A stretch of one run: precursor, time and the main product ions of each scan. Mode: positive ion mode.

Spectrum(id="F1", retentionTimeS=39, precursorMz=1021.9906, x=np.array([943.987,746.644,548.804,336.937,944.989,636.379,425.778,666.748,781.022,924.946]), I=np.array([10000,4094,3713,3618,3428,3142,2761,2761,2666,2285]))

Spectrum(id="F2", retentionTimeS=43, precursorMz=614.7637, x=np.array([233.056,360.965,219.041,216.943,398.848,192.052,426.834,188.069,366.866,135.056]), I=np.array([10000,5840,3999,2920,2920,2595,2542,2487,2487,2378]))

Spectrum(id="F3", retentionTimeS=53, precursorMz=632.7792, x=np.array([360.968,233.054,191.056,361.960,112.143,148.044,161.023,158.913,362.980,336.940]), I=np.array([10000,5415,2084,1833,1625,1542,1542,1459,1417,1375]))

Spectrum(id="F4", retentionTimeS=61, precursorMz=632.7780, x=np.array([360.968,233.055,192.049,361.969,234.054,143.023,148.039,192.172,462.823,358.927]), I=np.array([10000,9160,3298,2703,2280,2000,1685,1544,1509,1473]))

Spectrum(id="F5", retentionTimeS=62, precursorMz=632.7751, x=np.array([233.054,360.969,361.968,192.053,318.967,277.014,626.754,219.045,340.945,189.064]), I=np.array([10000,6553,3101,2961,2334,2091,1777,1742,1708,1603]))

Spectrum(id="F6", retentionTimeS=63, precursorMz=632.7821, x=np.array([233.055,360.967,148.039,133.980,192.050,219.048,356.987,180.063,210.014,220.050]), I=np.array([10000,9229,3000,2500,2318,2046,1954,1909,1909,1818]))

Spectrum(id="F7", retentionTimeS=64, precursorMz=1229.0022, x=np.array([652.246,310.138,1031.031,311.138,965.296,1097.190,887.118,1096.972,1093.475,947.587]), I=np.array([10000,9130,8696,8482,6957,6739,6522,5000,4348,4130]))

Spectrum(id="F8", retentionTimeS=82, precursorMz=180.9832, x=np.array([101.004,113.969,135.114,112.957]), I=np.array([10000,4194,1720,1398]))

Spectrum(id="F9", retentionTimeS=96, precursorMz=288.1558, x=np.array([213.091,198.069,183.049,194.075,212.081,214.092,189.092,128.863,152.059,195.929]), I=np.array([10000,6973,6919,3188,3188,3081,2974,2810,2810,2810]))

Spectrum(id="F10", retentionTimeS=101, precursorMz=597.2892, x=np.array([310.139,308.958,327.043,264.879,363.808,311.140,467.851,460.919,314.182,434.823]), I=np.array([10000,2693,2629,2435,1923,1859,1859,1475,1346,449]))

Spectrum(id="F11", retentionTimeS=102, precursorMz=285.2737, x=np.array([198.065,213.091,169.064,183.049,190.866,170.076,183.981,53.931,185.095,60.972]), I=np.array([10000,5444,3965,3608,3550,3491,3491,3313,3137,3076]))

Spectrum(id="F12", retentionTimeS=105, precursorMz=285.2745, x=np.array([198.070,213.087,231.100,175.076,143.092,196.090,74.934,262.936,168.087,141.068]), I=np.array([10000,6001,3875,2917,2666,2458,2417,2417,2333,2291]))

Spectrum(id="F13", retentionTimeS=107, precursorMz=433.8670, x=np.array([387.873,260.969,431.245,233.953,123.018,133.049,322.020,311.830,374.838,219.938]), I=np.array([10000,4224,3879,3706,3362,3362,3276,3018,2844,2585]))

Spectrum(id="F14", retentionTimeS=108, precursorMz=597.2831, x=np.array([310.143,287.904,309.042,311.152,133.980,313.192,415.211,441.213,500.731,446.917]), I=np.array([10000,2891,2717,2544,2369,2369,2196,2081,1849,1792]))

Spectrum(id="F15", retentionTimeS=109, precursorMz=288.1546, x=np.array([198.067,213.091,183.044,182.072,181.067,199.070,145.065,155.050,167.000,171.077]), I=np.array([10000,8076,5068,4695,3582,2805,2603,2568,2568,2230]))

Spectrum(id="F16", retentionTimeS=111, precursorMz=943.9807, x=np.array([608.064,107.963,245.980,737.630,742.611,795.677,776.004]), I=np.array([10000,8123,7082,7082,6253,6041,4582]))

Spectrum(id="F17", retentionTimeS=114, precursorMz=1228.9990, x=np.array([310.141,1043.460,312.874,841.550,872.019,311.148,586.849,972.513,1014.652,760.976]), I=np.array([10000,1841,1799,1506,1339,1255,1171,1171,1130,920]))

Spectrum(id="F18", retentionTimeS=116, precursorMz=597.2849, x=np.array([310.143,226.942,311.146,154.981,191.915,312.148,310.769,431.394,476.249,328.874]), I=np.array([10000,1193,1147,1124,1009,780,757,757,757,734]))

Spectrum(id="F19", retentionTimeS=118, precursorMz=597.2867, x=np.array([310.142,311.146,255.928,283.934,215.975,250.938,312.150,115.924,423.870,180.061]), I=np.array([10000,1604,1225,1136,1113,1113,1091,1025,980,847]))

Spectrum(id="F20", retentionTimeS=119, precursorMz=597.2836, x=np.array([310.139,311.143,226.864,294.709,275.994,454.329,155.997,425.798,115.034,213.862]), I=np.array([10000,3098,1185,1025,1002,911,889,865,775,775]))

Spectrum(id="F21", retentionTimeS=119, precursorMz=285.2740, x=np.array([213.092,198.068,231.100,170.070,182.072,109.029,194.076,175.116,178.071,183.046]), I=np.array([10000,7202,3027,2891,2844,2477,2432,2294,2247,2247]))

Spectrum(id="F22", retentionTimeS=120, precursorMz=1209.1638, x=np.array([288.161,285.845,288.129,287.007,213.094,326.856,84.900,133.971,214.095,195.926]), I=np.array([10000,3513,3513,3176,2974,2905,2837,2500,2500,2365]))

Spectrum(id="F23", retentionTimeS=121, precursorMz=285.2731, x=np.array([198.068,213.092,182.072,85.923,170.066,181.066,227.100,231.106,227.121,181.103]), I=np.array([10000,9829,6079,3921,3069,2954,2954,2898,2842,2783]))

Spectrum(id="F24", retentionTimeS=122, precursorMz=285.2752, x=np.array([198.072,213.089,170.072,155.054,194.068,231.101,113.065,142.077,72.049,209.092]), I=np.array([10000,7720,3560,3081,2920,2920,2839,2759,2520,2520]))

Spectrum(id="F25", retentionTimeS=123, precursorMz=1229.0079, x=np.array([310.143,278.207,823.998,515.532,1229.021,740.894,516.894,1096.999,311.159,982.794]), I=np.array([10000,5669,5156,4949,4434,4226,3711,3608,3093,2991]))

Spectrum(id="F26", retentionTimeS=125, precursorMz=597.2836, x=np.array([310.142,311.140,312.145,349.878,131.121,493.777,296.084,310.071,176.973,255.101]), I=np.array([10000,3684,1807,789,684,684,667,667,632,614]))

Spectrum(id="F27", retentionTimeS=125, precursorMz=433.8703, x=np.array([387.867,260.970,271.929,288.939,261.940,289.951,243.933,299.822,330.805,164.913]), I=np.array([10000,4944,4834,4504,4395,4285,4065,3735,3735,2417]))

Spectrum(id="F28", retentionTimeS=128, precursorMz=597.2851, x=np.array([310.142,311.143,202.885,209.827,363.766,278.995,174.835,204.940,244.968,117.041]), I=np.array([10000,3455,1061,1038,970,925,903,880,858,835]))

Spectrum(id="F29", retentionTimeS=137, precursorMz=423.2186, x=np.array([310.140,311.146,379.853,199.008,268.931,185.821,263.088,352.889,335.203,222.906]), I=np.array([10000,2148,2109,1875,1875,1680,1602,1562,1523,1445]))

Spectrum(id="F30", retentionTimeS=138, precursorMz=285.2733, x=np.array([213.090,198.066,183.045,153.066,181.061,182.071,195.082,185.094,141.070,199.071]), I=np.array([10000,5962,3000,2859,2040,1880,1780,1680,1440,1420]))

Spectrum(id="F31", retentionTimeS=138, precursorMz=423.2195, x=np.array([310.141,311.150,352.160,312.156,355.181,127.005,242.922,341.235,174.987,270.081]), I=np.array([10000,3076,2064,2024,1700,1538,1498,1498,1377,1133]))

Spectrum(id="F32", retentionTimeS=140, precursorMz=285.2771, x=np.array([198.067,213.090,181.065,183.043,185.096,175.075,231.102,179.085,165.071,197.056]), I=np.array([10000,6504,5283,2681,1833,1724,1724,1599,1567,1379]))

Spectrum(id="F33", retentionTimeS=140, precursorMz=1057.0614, x=np.array([944.002,943.986,943.966,946.086,136.072,354.232,823.158,945.008,250.184,795.594]), I=np.array([10000,6538,4614,3845,3655,3557,3269,3269,3174,2981]))

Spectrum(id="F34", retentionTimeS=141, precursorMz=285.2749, x=np.array([198.067,213.091,183.044,182.074,203.107,229.093,197.062,169.062,135.080,181.065]), I=np.array([10000,8604,2345,1653,1583,1348,1337,1125,1102,1090]))

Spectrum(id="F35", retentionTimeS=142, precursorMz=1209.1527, x=np.array([288.158,203.109,289.159,270.146,291.169,538.681,556.876,161.094,247.128,347.722]), I=np.array([10000,2900,2700,2534,1600,1566,1566,1533,1433,1433]))

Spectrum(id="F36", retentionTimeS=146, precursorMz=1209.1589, x=np.array([288.156,231.104,67.012,214.100,257.110,311.146,181.066,136.053,185.087,677.132]), I=np.array([10000,3010,2871,2686,2686,2361,2222,2177,2084,2084]))

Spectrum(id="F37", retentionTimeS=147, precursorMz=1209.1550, x=np.array([288.160,289.162,270.148,867.160,231.085,117.132,209.098,1019.789,199.076,216.077]), I=np.array([10000,4260,1729,1605,1543,1482,1450,1357,1327,1235]))

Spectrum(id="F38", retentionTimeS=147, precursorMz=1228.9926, x=np.array([310.142,859.097,289.135,620.645,1096.941,740.933,1033.923,311.142,686.457,796.775]), I=np.array([10000,2168,1991,1814,1770,1637,1637,1504,1504,1460]))

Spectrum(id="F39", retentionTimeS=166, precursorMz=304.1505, x=np.array([198.068,169.067,214.093,213.094,231.100,245.887,85.997,145.065,226.096,228.873]), I=np.array([10000,8184,7437,5952,4958,4875,4792,4792,4792,4463]))

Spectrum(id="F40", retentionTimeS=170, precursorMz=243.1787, x=np.array([102.091,123.120,102.069,103.093,106.073,128.109,184.164,123.137,172.108,158.921]), I=np.array([10000,3896,2563,2102,2102,2102,2102,2051,2051,2000]))

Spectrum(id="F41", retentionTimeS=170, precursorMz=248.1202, x=np.array([159.040,159.074,128.894,200.062,139.036,174.900,114.095,71.037,218.103,109.047]), I=np.array([10000,2086,1969,1812,1693,1575,1536,1417,1260,1181]))

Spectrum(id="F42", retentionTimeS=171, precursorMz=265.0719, x=np.array([108.045,110.070,156.012,172.016,199.100,182.935,182.070,190.029,111.074,158.009]), I=np.array([10000,4688,3398,2451,2279,1785,1699,1548,1462,1355]))

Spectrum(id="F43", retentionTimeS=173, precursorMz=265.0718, x=np.array([110.071,108.045,172.018,156.011,92.051,199.099,81.085,183.078,192.025,184.075]), I=np.array([10000,6548,2065,1846,1670,1582,1450,1230,1143,1077]))

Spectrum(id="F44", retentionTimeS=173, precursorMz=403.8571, x=np.array([258.947,259.932,232.944,203.960,206.830,259.953,104.050,132.048,105.040,301.844]), I=np.array([10000,3303,2642,1682,1621,1621,1532,1532,1382,1231]))

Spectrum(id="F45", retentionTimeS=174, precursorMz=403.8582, x=np.array([258.949,104.051,132.048,259.932,232.945,103.069,233.952,244.264,119.033,103.037]), I=np.array([10000,2664,1833,1799,1539,1263,1246,969,952,848]))

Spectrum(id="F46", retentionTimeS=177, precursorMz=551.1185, x=np.array([287.056,288.062,289.052,321.031,265.073,164.923,165.945,194.004,249.093,115.952]), I=np.array([10000,3020,1098,771,614,588,575,536,536,510]))

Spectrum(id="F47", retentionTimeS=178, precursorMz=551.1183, x=np.array([287.057,330.059,414.854,362.400,298.975,325.013,150.090,287.969,273.148,208.020]), I=np.array([10000,1471,1403,1222,1154,1018,973,973,950,928]))

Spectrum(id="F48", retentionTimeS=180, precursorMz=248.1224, x=np.array([159.043,109.044,159.014,189.080,172.908,187.079,175.008,119.017,161.026,147.038]), I=np.array([10000,2920,1677,1646,1553,1428,1398,1366,1366,1305]))

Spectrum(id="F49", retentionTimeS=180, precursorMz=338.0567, x=np.array([109.045,229.983,254.910,110.978,168.924,132.080,229.026,110.046,84.930,166.944]), I=np.array([10000,3093,2487,2321,2209,2155,2155,2100,1989,1989]))

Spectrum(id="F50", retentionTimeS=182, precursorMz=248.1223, x=np.array([159.042,109.046,160.044,94.873,136.071,216.120,145.049,159.074,231.049,239.912]), I=np.array([10000,3577,2520,2277,1992,1910,1830,1666,1666,1586]))

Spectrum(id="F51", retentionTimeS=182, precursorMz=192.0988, x=np.array([192.099,134.061,150.091,107.072,174.090,164.070,100.022,120.023,69.008,149.082]), I=np.array([10000,7422,6719,4646,4495,4092,3738,2778,2676,2576]))

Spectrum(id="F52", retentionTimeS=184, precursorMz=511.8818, x=np.array([387.870,260.964,289.943,219.936,290.946,374.832,416.846,259.954,388.871,232.945]), I=np.array([10000,7544,3787,1757,1642,1606,1394,1236,1201,1104]))

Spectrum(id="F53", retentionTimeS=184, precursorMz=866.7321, x=np.array([387.868,433.874,289.940,416.843,374.840,417.855,398.836,219.938,260.963,290.951]), I=np.array([10000,6826,4963,2656,1415,1266,1191,1017,980,906]))

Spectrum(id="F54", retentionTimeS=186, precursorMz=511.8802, x=np.array([260.967,387.870,289.941,134.062,219.934,416.858,374.838,145.027,131.036,388.876]), I=np.array([10000,7583,4265,2321,2227,1754,1584,1359,1170,1170]))

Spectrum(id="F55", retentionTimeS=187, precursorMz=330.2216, x=np.array([116.107,117.109,123.116,223.920,141.083,269.934,115.039,185.013,178.076,198.189]), I=np.array([10000,3279,2280,1520,1331,1331,1306,1259,1212,1212]))

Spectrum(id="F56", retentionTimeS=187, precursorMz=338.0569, x=np.array([109.046,197.092,110.050,173.970,207.079,281.246,114.093,194.968,197.973,229.026]), I=np.array([10000,4026,3459,3145,2766,2766,2705,2705,2705,2642]))

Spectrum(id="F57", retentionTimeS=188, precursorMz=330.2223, x=np.array([116.109,123.118,115.039,183.042,95.088,96.088,260.916,133.076,203.105,195.057]), I=np.array([10000,4019,3923,2583,2345,2345,2296,2249,2201,2057]))

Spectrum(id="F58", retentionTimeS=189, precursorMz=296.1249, x=np.array([102.089,181.067,207.070,219.081,179.080,178.086,217.069,101.022,253.092,99.049]), I=np.array([10000,7974,6294,5522,5103,4055,3987,3777,3777,3635]))

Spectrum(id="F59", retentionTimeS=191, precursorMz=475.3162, x=np.array([236.830,157.961,242.909,304.023,179.108,235.998,246.877,301.944,358.862,272.835]), I=np.array([10000,8696,8696,8478,8043,8043,8043,6957,6957,6739]))

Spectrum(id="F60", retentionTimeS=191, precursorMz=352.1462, x=np.array([159.039,149.053,230.113,102.091,107.047,143.087,195.074,309.105,166.168,181.068]), I=np.array([10000,3523,3442,3157,2307,2146,2064,2064,1984,1984]))

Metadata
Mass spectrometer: maXis
Run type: standard
Dose: 10 µM
Extract: methanol
Dataset: NIH Pharmacologically Active Library
